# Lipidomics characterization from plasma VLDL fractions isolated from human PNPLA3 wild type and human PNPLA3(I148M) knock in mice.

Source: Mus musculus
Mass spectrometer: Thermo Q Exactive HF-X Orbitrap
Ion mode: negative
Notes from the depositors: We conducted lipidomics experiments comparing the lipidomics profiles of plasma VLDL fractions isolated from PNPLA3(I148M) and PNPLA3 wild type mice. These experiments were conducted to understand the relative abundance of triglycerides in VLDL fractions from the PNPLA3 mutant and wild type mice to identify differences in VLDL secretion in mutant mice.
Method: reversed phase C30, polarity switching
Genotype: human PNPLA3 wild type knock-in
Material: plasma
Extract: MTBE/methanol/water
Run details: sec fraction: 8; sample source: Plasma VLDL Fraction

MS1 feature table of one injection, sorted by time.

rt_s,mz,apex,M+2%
1063,642.8071,7.0e4,-
1064,224.9259,1.4e5,-
1064,219.0984,7.5e4,-
1066,554.8734,9.6e4,-
1066,301.5250,6.5e4,-
1066,709.6465,8.0e4,-
1066,743.5961,6.9e4,-
1067,640.8100,5.5e4,-
1068,249.0233,1.6e5,-
1068,482.4665,9.3e4,-
1068,238.0079,6.9e4,-
1068,468.4507,6.8e4,-
1069,496.4826,8.2e4,-
1069,356.9014,5.3e4,-
1070,294.9536,1.6e5,-
1070,568.8932,9.3e4,-
1071,248.8300,9.4e4,-
1071,208.0726,9.3e4,-
1071,230.0976,7.4e4,-
1071,610.8426,6.5e4,-
1072,701.5852,1.2e5,-
1072,248.8272,9.0e4,-
1072,244.1065,6.1e4,-
1073,250.9642,6.5e4,-
1073,535.9350,5.4e4,-
1073,280.0899,1.1e5,-
1073,550.9451,8.7e4,-
1073,245.9889,8.0e4,-
1074,248.7296,9.2e4,-
1074,273.1204,7.5e4,-
1074,219.0984,6.7e4,-
1074,208.0493,5.4e4,-
1075,229.1081,4.9e4,-
1076,304.9145,9.0e4,-
1076,247.9829,8.3e4,-
1076,400.1088,8.2e4,-
1076,288.9364,7.3e4,-
1077,337.9064,7.7e4,-
1078,525.4900,8.4e4,-
1078,315.0819,8.0e4,-
1078,719.5870,7.6e4,-
1079,992.9072,7.7e4,-
1079,484.9548,7.5e4,-
1080,770.9614,1.0e5,-
1080,551.5418,6.4e4,-
1080,243.0604,1.1e5,-
1080,690.9555,8.5e4,-
1080,346.9974,6.4e4,-
1081,232.9320,7.3e4,-
1081,772.9593,5.1e4,-
1082,428.1018,6.1e4,-
1083,228.9054,6.4e4,-
1083,455.4111,5.0e4,-
1084,538.9265,1.1e5,-
1084,292.0905,6.4e4,-
1085,616.8705,5.9e4,-
1085,482.9574,5.9e4,-
1086,249.2141,8.1e4,-
1087,224.9294,1.4e5,-
1087,266.9102,8.3e4,-
1087,304.9144,5.7e4,-
1088,756.9452,1.5e5,-
1088,259.1051,5.3e4,-
1088,539.5051,1.6e5,-
1088,357.1160,1.0e5,-
1088,231.0487,8.0e4,-
1088,414.1250,6.9e4,-
1089,207.9309,8.5e4,-
1089,208.0495,6.8e4,-
1090,731.6225,9.9e4,-
1090,315.0820,8.5e4,-
1090,208.0726,8.1e4,-
1091,439.8890,6.8e4,-
1092,690.9556,8.8e4,-
1092,317.9655,8.8e4,-
1092,225.8970,7.0e4,-
1092,772.9580,5.9e4,-
1092,301.5253,5.7e4,-
1093,840.9465,7.1e4,-
1093,536.8637,6.1e4,-
1094,278.1109,1.0e5,-
1094,384.0837,7.6e4,-
1095,306.9195,1.2e5,-
1095,238.9319,6.8e4,-
1095,656.8228,9.3e4,-
1095,709.6474,9.2e4,-
1095,390.8713,7.8e4,-
1096,556.5006,8.2e4,-
1096,288.9365,7.4e4,-
1097,344.0912,7.1e4,-
1097,713.6211,5.6e4,-
1099,292.0904,6.7e4,-
1100,241.0947,8.5e4,-
1100,758.9425,7.8e4,-
1100,208.0496,5.4e4,-
1102,472.9362,7.6e4,-
1102,244.1067,5.4e4,-
1102,264.9343,9.3e4,-
1102,250.9642,7.8e4,-
1102,439.8893,7.1e4,-
1103,224.9270,1.4e5,-
1103,266.9103,1.1e5,-
1103,232.9320,1.1e5,-
1103,920.9513,8.0e4,-
1103,719.5867,6.7e4,-
1103,301.5247,6.6e4,-
1104,554.8741,9.6e4,-
1104,457.1671,7.2e4,-
1106,331.1124,8.5e4,-
1106,235.9192,7.2e4,-
1107,248.7296,1.3e5,-
1107,510.4977,9.1e4,-
1107,346.9973,7.7e4,-
1107,624.8602,7.1e4,-
1108,399.9600,9.6e4,-
1108,208.0725,9.1e4,-
1108,337.9061,6.8e4,-
1108,219.0984,6.7e4,-
1108,713.6212,6.0e4,-
1109,1001.8436,1.2e5,-
1109,344.0907,9.7e4,-
1109,249.2139,8.0e4,-
1109,386.1301,7.2e4,-
1110,1079.8595,1.7e5,-
1110,991.9022,1.2e5,-
1110,315.0819,9.3e4,-
1110,1029.8698,9.0e4,-
1110,550.8802,1.0e5,-
1110,315.1423,6.8e4,-
1110,521.9148,6.4e4,-
1111,467.9483,7.2e4,-
1111,397.3688,6.1e4,-
1111,371.1686,5.3e4,-
1112,772.9582,7.9e4,-
1112,313.0467,7.5e4,-
1112,656.8855,5.5e4,-
1113,245.9889,1.0e5,-
1113,525.4897,8.1e4,-
1114,238.0079,6.9e4,-
1114,500.9067,5.9e4,-
1115,385.9392,8.3e4,-
1115,472.9360,6.8e4,-
1115,225.8970,6.1e4,-
1115,285.9675,5.7e4,-
1116,414.1249,9.7e4,-
1116,652.8287,6.7e4,-
1117,482.9575,8.6e4,-
1117,611.5612,8.2e4,-
1117,374.9070,6.1e4,-
1117,345.9827,5.6e4,-
1117,385.1345,5.5e4,-
1117,731.6227,1.1e5,-
1117,348.8699,7.6e4,-
1117,219.1092,5.7e4,-
1118,457.1668,1.0e5,-
1118,536.8637,8.4e4,-
1118,582.8818,7.4e4,-
1118,227.1151,5.0e4,-
1119,203.0206,1.0e5,-
1119,249.2139,8.5e4,-
1119,510.8823,6.8e4,-
1120,266.9102,7.5e4,-
1120,616.8701,7.4e4,-
1120,640.8105,6.8e4,-
1121,230.0976,9.7e4,-
1121,538.5292,7.0e4,-
1122,793.6300,8.4e4,-
1122,425.4003,7.8e4,-
1122,231.0484,7.0e4,-
1122,292.0903,6.8e4,-
1123,219.0983,7.5e4,-
1123,341.1583,5.7e4,-
1124,483.4425,1.0e5,-
1124,584.5330,8.9e4,-
1124,772.9578,7.2e4,-
1126,229.1083,7.3e4,-
1126,244.1066,6.4e4,-
1126,381.1503,6.4e4,-
1126,323.0361,5.7e4,-
1127,371.9015,1.1e5,-
1127,248.7297,9.5e4,-
1127,285.9091,9.1e4,-
1127,344.0910,7.2e4,-
1127,250.9642,7.1e4,-
1128,439.8890,8.6e4,-
1129,542.8550,4.8e4,-
1130,538.9264,9.8e4,-
1130,228.9808,5.0e4,-
1131,262.9897,7.3e4,-
1131,400.1083,6.0e4,-
1131,396.8915,9.6e4,-
1131,266.9102,9.4e4,-
1131,273.1206,9.3e4,-
1131,421.9424,7.3e4,-
1131,367.9071,5.8e4,-
1132,232.9317,7.8e4,-
1132,484.9549,7.7e4,-
1132,538.5289,7.1e4,-
1132,239.9030,6.6e4,-
1132,207.9309,5.9e4,-
1134,758.9430,8.5e4,-
1134,485.1623,6.2e4,-
1134,384.0836,6.2e4,-
1134,552.9424,5.8e4,-
1135,248.8295,1.1e5,-
1135,231.0485,9.9e4,-
1135,247.7946,7.5e4,-
1136,375.1641,8.9e4,-
1136,285.9675,6.4e4,-
1137,736.5863,7.3e4,-
1137,208.0493,7.2e4,-
1137,425.4001,6.8e4,-
1138,524.5132,7.7e4,-
1138,346.9974,7.1e4,-
1139,313.0467,7.3e4,-
1139,361.1483,5.6e4,-
1139,513.4517,7.9e4,-
1139,399.9601,7.6e4,-
1139,304.9144,6.2e4,-
1140,235.9192,7.3e4,-
1140,385.9391,7.1e4,-
1141,253.0892,8.9e4,-
1141,236.1056,7.9e4,-
1141,640.8104,4.9e4,-
1142,690.9559,8.0e4,-
1143,602.8533,5.0e4,-
1144,315.0819,8.9e4,-
1144,593.5887,7.0e4,-
1144,656.8858,6.9e4,-
1145,219.0984,7.6e4,-
1146,624.8594,7.9e4,-
1146,314.1091,6.9e4,-
1146,247.9835,5.6e4,-
1146,387.1637,4.5e4,-
1146,248.8269,9.5e4,-
1146,208.0725,7.4e4,-
1146,569.5137,4.8e4,-
1147,224.9255,1.2e5,-
1147,793.6294,7.1e4,-
1147,455.4116,5.2e4,-
1148,840.9463,9.8e4,-
1148,348.8699,8.0e4,-
1148,513.4520,7.2e4,-
1148,550.9450,6.7e4,-
1148,325.0341,6.4e4,-
1149,232.9318,1.7e5,-
1149,225.8970,1.1e5,-
1149,709.6470,9.7e4,-
1149,260.9161,9.0e4,-
1149,390.8710,8.7e4,-
1149,482.9574,8.6e4,-
1149,276.1038,8.0e4,-
1149,207.9309,7.9e4,-
1149,536.8636,7.5e4,-
1149,290.1107,6.8e4,-
1149,607.6031,5.5e4,-
1151,500.4394,9.5e4,-
1151,327.0930,7.0e4,-
1152,1011.8710,1.0e5,-
1152,414.1248,9.9e4,-
1152,639.5931,9.5e4,-
1152,731.6224,7.6e4,-
1152,257.1256,6.4e4,-
1152,400.1090,6.3e4,-
1153,367.9073,8.9e4,-
1153,484.9551,7.0e4,-
1153,235.9192,6.2e4,-
1153,348.8701,1.0e5,-
1153,496.4826,8.8e4,-
1153,397.3693,8.0e4,-
1153,656.8227,7.8e4,-
1153,331.1127,7.0e4,-
1153,640.8104,6.3e4,-
1154,568.8930,9.2e4,-
1154,535.9349,5.8e4,-
1155,301.5267,6.4e4,-
1156,386.1299,7.5e4,-
1157,342.0535,8.9e4,-
1157,743.5952,8.9e4,-
1157,538.5293,6.2e4,-
1158,266.9102,9.9e4,-
1158,428.1019,7.2e4,-
1158,467.9473,7.1e4,-
1158,228.9638,6.2e4,-
1159,472.9357,7.8e4,-
1159,690.9551,6.9e4,-
1160,224.9256,1.5e5,-
1160,248.7297,1.0e5,-
1160,524.5136,8.1e4,-
1160,543.0270,7.3e4,-
1160,385.1344,7.1e4,-
1160,485.4203,7.0e4,-
1161,536.9294,1.1e5,-
1161,203.0206,1.0e5,-
1161,595.5680,9.8e4,-
1161,249.2140,8.7e4,-
1161,553.5219,8.7e4,-
1162,357.1148,1.2e5,-
1162,455.4116,8.0e4,-
1163,384.9487,1.6e5,-
1163,756.9456,1.1e5,-
1164,248.8296,9.9e4,-
1164,582.9085,5.8e4,-
1165,224.9297,1.5e5,-
1165,264.9344,9.7e4,-
1165,374.9071,7.0e4,-
1165,262.9895,6.2e4,-
1166,511.4738,8.0e4,-
1166,667.6243,6.6e4,-
1167,285.9675,7.5e4,-
1168,249.1173,9.7e4,-
1168,346.9975,8.8e4,-
1169,500.4395,9.5e4,-
1169,241.0947,9.3e4,-
1169,731.6230,8.4e4,-
1170,595.5677,9.0e4,-
1170,331.1129,8.3e4,-
1170,208.0726,7.0e4,-
1170,304.1268,5.9e4,-
1171,772.9583,7.7e4,-
1172,230.0414,9.0e4,-
1172,285.9089,8.6e4,-
1173,362.9415,1.0e5,-
1173,484.9552,9.6e4,-
1173,442.8947,7.2e4,-
1173,552.9430,6.6e4,-
1173,244.1067,5.5e4,-
1174,439.8890,8.7e4,-
1174,414.1247,8.6e4,-
1174,525.4709,7.5e4,-
1174,793.6298,6.8e4,-
1175,248.8270,1.1e5,-
1175,610.8426,9.3e4,-
1175,467.9485,8.2e4,-
1175,400.1089,6.7e4,-
1175,427.1563,5.5e4,-
1175,390.8711,5.3e4,-
1175,371.1683,5.0e4,-
1176,568.8935,8.0e4,-
1176,204.9701,7.5e4,-
1176,590.8984,7.4e4,-
1176,367.9071,6.3e4,-
1176,208.0495,6.1e4,-
1176,323.0359,4.8e4,-
1178,386.1302,1.1e5,-
1178,219.0983,6.0e4,-
1178,489.9304,5.2e4,-
1179,202.9179,1.1e5,-
1179,266.9102,8.6e4,-
1179,582.9088,6.5e4,-
1179,538.5296,6.2e4,-
1181,200.9191,1.3e5,-
1181,273.1206,1.1e5,-
1181,292.0903,9.1e4,-
1181,421.9428,7.9e4,-
1182,278.1110,9.9e4,-
1182,236.1056,6.9e4,-
1182,245.9890,7.1e4,-
1182,763.6047,6.0e4,-
1183,731.6225,8.7e4,-
1183,372.1272,8.5e4,-
1183,920.9542,6.2e4,-
1183,510.8829,6.2e4,-
1183,514.9209,6.0e4,-
1184,621.6194,6.3e4,-
1184,385.1350,5.3e4,-
1185,656.8864,1.0e5,-
1185,300.9762,6.8e4,-
1186,399.9601,9.6e4,-
1186,736.5857,8.2e4,-
1186,348.8701,7.8e4,-
1186,247.7946,7.5e4,-
1186,411.3849,6.5e4,-
1186,614.9541,6.3e4,-
1187,772.9582,1.1e5,-
1187,241.0947,8.9e4,-
1187,262.1238,8.0e4,-
1187,203.0206,7.8e4,-
1187,344.0909,7.5e4,-
1187,244.1066,6.5e4,-
1188,224.9274,1.5e5,-
1188,838.9484,1.4e5,-
1189,219.0984,8.4e4,-
1189,301.5252,7.5e4,-
1190,624.8607,6.5e4,-
1190,205.0523,5.1e4,-
1191,386.1300,8.8e4,-
1191,212.9879,6.6e4,-
1192,358.0865,1.0e5,-
1192,428.9636,7.5e4,-
1192,421.9429,6.6e4,-
1192,228.9053,6.4e4,-
1193,264.9344,8.4e4,-
1193,758.9422,6.9e4,-
1193,623.5992,6.5e4,-
1193,293.1029,5.7e4,-
1194,212.9105,1.4e5,-
1194,719.5876,9.2e4,-
1194,399.9603,8.9e4,-
1194,743.5950,8.7e4,-
